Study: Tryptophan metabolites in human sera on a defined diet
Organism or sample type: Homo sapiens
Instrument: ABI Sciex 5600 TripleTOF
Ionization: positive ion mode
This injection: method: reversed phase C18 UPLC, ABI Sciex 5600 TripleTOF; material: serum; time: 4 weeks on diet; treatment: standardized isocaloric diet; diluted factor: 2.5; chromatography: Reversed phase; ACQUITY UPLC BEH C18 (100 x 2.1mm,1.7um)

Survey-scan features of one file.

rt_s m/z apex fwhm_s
796 264.298 4.4e3 16
796 409.389 4.1e3 9
796 402.284 3.6e3 18
796 339.253 1.6e3 12
796 432.377 1.2e3 9
796 371.360 1.2e3 76
796 439.280 1.0e3 14
798 467.316 3.5e4 7
798 257.202 3.0e4 7
798 471.350 9.8e3 7
798 489.363 5.7e3 9
798 428.323 3.8e3 7
800 468.363 4.4e4 9
800 278.278 6.7e3 11
800 318.275 5.2e3 18
800 279.188 4.6e3 7
800 423.248 2.1e3 11
800 357.844 1.5e3 62
800 171.118 1.3e3 9
800 261.249 1.2e3 9
800 401.263 1.1e3 11
803 325.235 1.8e3 9
803 475.379 1.7e3 11
803 414.348 1.4e3 7
803 285.236 9.6e2 9
805 439.319 5.1e3 11
805 398.262 4.5e3 11
805 417.334 3.0e3 9
805 353.270 2.5e3 9
805 337.237 2.4e3 14
805 313.273 1.6e3 7
805 318.227 1.4e3 14
805 432.359 1.2e3 18
805 483.354 9.6e2 11
805 275.193 9.5e2 14
807 382.316 4.6e3 9
807 357.343 4.0e3 53
807 270.272 2.6e3 9
807 292.257 1.8e3 9
807 476.354 1.7e3 14
807 432.321 1.4e3 16
807 316.259 1.4e3 14
807 454.338 1.4e3 16
807 410.306 1.4e3 11
807 431.350 1.1e3 23
810 413.185 5.4e3 9
810 369.215 2.1e3 7
810 294.275 2.1e3 11
810 429.422 9.9e2 39
812 271.236 6.5e3 9
812 351.203 3.1e3 9
812 452.331 1.0e3 9
814 485.367 6.5e4 7
814 494.382 6.4e4 9
814 280.294 1.3e4 9
814 320.292 6.9e3 23
814 437.266 3.9e3 9
814 482.381 3.6e3 9
814 315.251 3.3e3 9
814 415.281 3.2e3 9
814 429.338 1.8e3 12
814 451.319 1.7e3 16
814 481.334 1.6e3 7
814 229.167 1.4e3 14
814 441.336 1.3e3 7
817 412.323 2.6e3 9
817 353.270 1.9e3 9
819 339.253 1.2e3 14
821 60.048 1.7e3 46
821 483.363 1.6e3 11
821 453.335 1.1e3 28
826 281.297 4.1e3 16
826 263.265 3.2e3 14
826 56.053 1.5e3 71
826 461.345 1.2e3 11
826 228.219 1.0e3 14
826 245.252 9.7e2 14
828 478.351 1.4e4 11
828 291.680 2.2e3 14
828 499.386 1.5e3 16
830 279.679 2.3e3 9
830 417.313 9.8e2 16
833 489.398 1.3e3 14
833 324.251 1.2e3 14
837 496.398 1.9e5 7
837 454.347 3.1e3 9
837 277.246 1.7e3 11
837 295.258 1.2e3 9
837 379.253 1.2e3 11
837 278.278 1.1e3 11
840 296.291 9.7e3 18
840 318.276 5.5e3 11
840 490.371 2.1e3 14
840 279.262 1.0e3 28
840 487.894 1.0e3 11
842 451.283 7.5e3 7
842 431.365 6.1e3 7
844 429.298 5.9e3 7
844 343.286 1.1e3 16
846 353.270 3.2e3 11
